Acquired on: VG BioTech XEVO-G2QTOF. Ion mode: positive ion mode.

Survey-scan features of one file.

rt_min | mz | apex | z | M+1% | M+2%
0.83 | 122.924 | 1.8e3 | - | - | -
0.95 | 381.080 | 2.0e3 | - | - | -
0.97 | 382.083 | 2.8e2 | - | - | -
1.09 | 76.021 | 6.4e1 | - | - | -
1.11 | 179.049 | 1.4e2 | - | - | -
1.12 | 308.092 | 2.2e2 | - | - | -
1.12 | 308.086 | 1.6e2 | - | - | -
1.36 | 84.045 | 1.7e2 | - | - | -
1.37 | 179.048 | 4.4e2 | - | - | -
1.38 | 308.093 | 5.0e2 | - | - | -
1.38 | 144.011 | 5.8e1 | - | - | -
1.38 | 181.043 | 4.5e1 | - | - | -
1.38 | 233.059 | 2.0e2 | - | - | -
1.39 | 76.021 | 1.8e2 | - | - | -
1.39 | 116.017 | 1.6e2 | - | - | -
1.39 | 162.021 | 2.9e2 | - | - | -
1.41 | 130.048 | 1.7e2 | - | - | -
1.42 | 142.034 | 5.6e1 | - | - | -
1.71 | 143.125 | 9.6e1 | - | - | -
1.73 | 111.078 | 1.4e2 | - | - | -
1.74 | 111.084 | 1.1e2 | - | - | -
1.75 | 142.122 | 9.4e2 | - | - | -
1.81 | 86.096 | 1.8e2 | - | - | -
1.81 | 132.100 | 9.4e1 | - | - | -
1.86 | 136.062 | 5.2e2 | - | - | -
1.96 | 117.034 | 6.4e1 | - | - | -
2.00 | 163.038 | 1.4e2 | - | - | -
2.00 | 145.026 | 9.3e1 | - | - | -
2.03 | 163.088 | 1.2e2 | - | - | -
2.11 | 271.074 | 1.1e2 | - | - | -
2.26 | 166.085 | 4.5e2 | - | - | -
2.27 | 103.052 | 1.5e2 | - | - | -
2.28 | 120.080 | 1.8e3 | 1 | 14 | -
2.28 | 131.051 | 7.4e1 | - | - | -
2.28 | 103.055 | 1.8e2 | - | - | -
2.28 | 121.082 | 2.7e2 | - | - | -
2.47 | 273.058 | 1.0e2 | - | - | -
2.66 | 107.049 | 1.5e2 | - | - | -
2.68 | 163.038 | 4.2e3 | 1 | 9 | -
2.68 | 146.027 | 1.6e2 | - | - | -
2.68 | 77.038 | 5.4e1 | - | - | -
2.69 | 145.028 | 1.8e3 | 1 | 8 | -
2.69 | 135.043 | 1.2e3 | 1 | 13 | -
2.69 | 117.033 | 1.2e3 | 1 | 7 | -
2.69 | 89.038 | 7.1e2 | 1 | 7 | -
2.69 | 79.053 | 8.9e1 | - | - | -
2.75 | 117.036 | 1.5e2 | - | - | -
2.77 | 145.031 | 1.0e2 | - | - | -
2.78 | 163.035 | 3.0e2 | - | - | -
2.88 | 773.214 | 1.9e2 | - | - | -
2.91 | 776.229 | 3.4e1 | - | - | -
2.92 | 627.143 | 2.0e2 | - | - | -
2.92 | 775.234 | 6.3e1 | - | - | -
2.93 | 628.165 | 8.7e1 | - | - | -
2.93 | 303.050 | 1.4e3 | - | - | -
2.93 | 773.213 | 7.0e2 | 1 | 27 | 12
2.93 | 465.103 | 8.1e2 | 1 | 29 | -
2.93 | 627.171 | 1.4e2 | - | - | -
2.93 | 612.155 | 5.3e1 | - | - | -
2.94 | 304.059 | 1.5e2 | - | - | -
2.94 | 774.223 | 2.6e2 | - | - | -
2.95 | 466.098 | 1.8e2 | - | - | -
2.96 | 773.216 | 3.1e2 | - | - | -
3.04 | 449.108 | 2.1e3 | 1 | 22 | 9
3.04 | 595.167 | 2.1e2 | - | - | -
3.04 | 129.054 | 1.4e2 | - | - | -
3.04 | 287.055 | 2.7e3 | 1 | 20 | 3
3.05 | 757.217 | 1.2e3 | 1 | 41 | -
3.05 | 611.159 | 6.2e2 | 1 | 35 | 7
3.05 | 288.062 | 4.4e2 | 1 | 21 | -
3.05 | 596.178 | 7.2e1 | - | - | -
3.06 | 85.030 | 7.1e1 | - | - | -
3.06 | 596.162 | 2.8e1 | - | - | -
3.12 | 147.063 | 4.5e1 | - | - | -
3.13 | 595.171 | 1.0e2 | - | - | -
3.15 | 449.107 | 1.7e3 | 1 | 31 | 6
3.15 | 757.213 | 1.1e3 | 1 | 34 | -
3.15 | 595.161 | 2.0e2 | - | - | -
3.16 | 287.055 | 2.3e3 | 1 | 17 | -
3.16 | 288.069 | 7.4e1 | - | - | -
3.16 | 129.055 | 7.2e1 | - | - | -
3.16 | 757.223 | 8.7e2 | 1 | 40 | 17
3.16 | 596.165 | 1.3e2 | - | - | -
3.18 | 758.207 | 2.2e2 | - | - | -
3.21 | 145.029 | 4.8e2 | - | - | -
3.22 | 177.054 | 4.7e2 | - | - | -
3.23 | 134.031 | 3.8e1 | - | - | -
3.41 | 209.155 | 3.6e1 | - | - | -
3.41 | 167.141 | 3.6e1 | - | - | -
3.51 | 87.100 | 7.4e1 | - | - | -
3.52 | 235.180 | 1.3e3 | 1 | 16 | -
3.52 | 86.096 | 8.6e2 | - | - | -
3.53 | 87.096 | 5.1e1 | - | - | -
3.56 | 87.101 | 6.3e1 | - | - | -
3.57 | 86.093 | 8.5e1 | - | - | -
3.59 | 235.183 | 1.1e2 | - | - | -
3.75 | 225.175 | 6.8e1 | - | - | -
3.76 | 224.164 | 6.6e2 | 1 | 9 | -
3.76 | 93.069 | 5.8e1 | - | - | -
3.77 | 124.112 | 1.9e2 | - | - | -
3.90 | 129.053 | 1.9e2 | - | - | -
3.90 | 613.188 | 1.1e2 | - | - | -
3.90 | 449.102 | 6.8e1 | - | - | -
3.90 | 85.024 | 4.8e1 | - | - | -
3.91 | 303.049 | 8.3e3 | 1 | 14 | -
3.91 | 465.103 | 1.2e3 | 1 | 36 | -
3.91 | 85.028 | 2.4e2 | - | - | -
3.91 | 612.185 | 1.2e2 | - | - | -
3.91 | 71.050 | 5.6e1 | - | - | -
3.91 | 611.160 | 1.4e3 | 1 | 31 | 7
3.92 | 147.065 | 1.2e2 | - | - | -
3.99 | 611.171 | 5.7e1 | - | - | -
4.08 | 129.054 | 1.1e2 | - | - | -
4.08 | 85.027 | 8.5e1 | - | - | -
4.09 | 595.191 | 8.0e1 | - | - | -
4.09 | 287.055 | 2.8e3 | - | - | -
4.10 | 449.107 | 2.7e2 | - | - | -
4.10 | 289.057 | 9.4e1 | - | - | -
4.10 | 147.067 | 6.3e1 | - | - | -
4.17 | 450.103 | 1.3e2 | - | - | -
4.18 | 449.111 | 8.2e2 | 1 | 24 | -
4.18 | 85.028 | 1.2e2 | - | - | -
4.19 | 287.056 | 6.6e3 | 1 | 18 | -
4.19 | 449.106 | 1.0e3 | - | - | -
4.19 | 595.169 | 1.0e3 | 1 | 41 | 8
4.19 | 288.058 | 9.7e2 | - | - | -
4.19 | 596.163 | 3.9e2 | 1 | 21 | -
4.19 | 129.053 | 1.9e2 | - | - | -
4.22 | 85.032 | 1.1e2 | - | - | -
4.62 | 169.086 | 1.1e2 | - | - | -
4.62 | 590.282 | 1.9e2 | - | - | -
4.63 | 171.080 | 5.4e1 | - | - | -
4.63 | 590.307 | 5.0e1 | - | - | -
4.63 | 610.296 | 4.3e1 | - | - | -
4.64 | 590.259 | 4.2e1 | - | - | -
4.85 | 193.156 | 1.4e2 | - | - | -
4.86 | 175.146 | 1.2e2 | - | - | -
4.87 | 193.158 | 2.2e2 | - | - | -
4.87 | 459.224 | 1.4e2 | - | - | -
4.88 | 135.118 | 1.2e2 | - | - | -
4.88 | 119.085 | 8.3e1 | - | - | -
4.88 | 135.114 | 2.0e2 | - | - | -
4.89 | 211.170 | 3.2e2 | - | - | -
4.89 | 109.101 | 1.2e2 | - | - | -
4.98 | 810.355 | 4.9e2 | 1 | 51 | 20
4.98 | 792.328 | 3.9e1 | - | - | -
5.22 | 265.164 | 6.8e1 | - | - | -
5.23 | 265.151 | 8.0e1 | - | - | -
5.23 | 422.201 | 6.6e2 | - | - | -
5.23 | 608.291 | 5.5e2 | - | - | -
5.23 | 590.285 | 4.0e2 | - | - | -
5.23 | 609.294 | 3.6e2 | - | - | -
5.24 | 169.087 | 2.6e2 | - | - | -
5.24 | 609.309 | 1.2e2 | 1 | 44 | -
5.24 | 609.277 | 9.4e1 | - | - | -
5.24 | 122.027 | 3.2e2 | - | - | -
5.25 | 423.210 | 1.2e2 | - | - | -
5.26 | 169.083 | 1.5e2 | - | - | -
5.26 | 283.163 | 6.9e1 | - | - | -
5.27 | 608.271 | 3.1e2 | - | - | -
5.28 | 796.384 | 9.4e1 | - | - | -
5.29 | 795.359 | 7.5e2 | 1 | 48 | -
5.29 | 145.058 | 1.8e2 | - | - | -
5.35 | 740.329 | 5.8e1 | - | - | -
5.36 | 217.077 | 1.3e2 | - | - | -
5.37 | 719.335 | 3.2e2 | 1 | 66 | 18
5.37 | 719.309 | 1.9e2 | 1 | 67 | -
5.37 | 251.070 | 8.2e1 | - | - | -
5.37 | 125.095 | 2.3e1 | - | - | -
5.38 | 737.333 | 1.1e3 | 1 | 47 | 14
5.38 | 217.085 | 1.2e2 | - | - | -
5.38 | 719.296 | 1.1e2 | - | - | -
5.38 | 739.357 | 8.4e1 | - | - | -
5.39 | 301.186 | 4.1e1 | - | - | -
5.39 | 122.029 | 5.8e1 | - | - | -
5.40 | 738.346 | 2.9e2 | - | - | -
5.49 | 574.290 | 6.9e1 | - | - | -
5.49 | 574.267 | 3.7e1 | - | - | -
5.56 | 169.088 | 1.4e2 | - | - | -
5.56 | 125.096 | 5.7e1 | - | - | -
5.57 | 123.080 | 1.6e2 | - | - | -
5.59 | 169.082 | 7.6e1 | - | - | -
5.71 | 169.086 | 6.3e1 | - | - | -
5.86 | 123.078 | 1.4e2 | - | - | -
5.86 | 125.094 | 1.2e2 | - | - | -
5.86 | 381.140 | 1.2e2 | - | - | -
5.86 | 170.095 | 6.7e1 | - | - | -
5.86 | 532.200 | 4.3e1 | - | - | -
5.87 | 169.085 | 1.4e3 | 1 | 19 | -
5.87 | 281.151 | 6.4e1 | - | - | -
5.88 | 567.224 | 1.5e3 | 1 | 21 | 11
5.88 | 123.085 | 1.4e2 | - | - | -
5.88 | 549.216 | 1.0e2 | - | - | -
5.88 | 125.057 | 5.6e1 | - | - | -
5.89 | 568.222 | 2.1e2 | - | - | -
5.89 | 126.097 | 5.9e1 | - | - | -
6.17 | 171.100 | 3.6e1 | - | - | -
6.26 | 123.079 | 6.2e1 | - | - | -
6.27 | 125.098 | 6.1e1 | - | - | -
6.29 | 169.080 | 4.2e1 | - | - | -
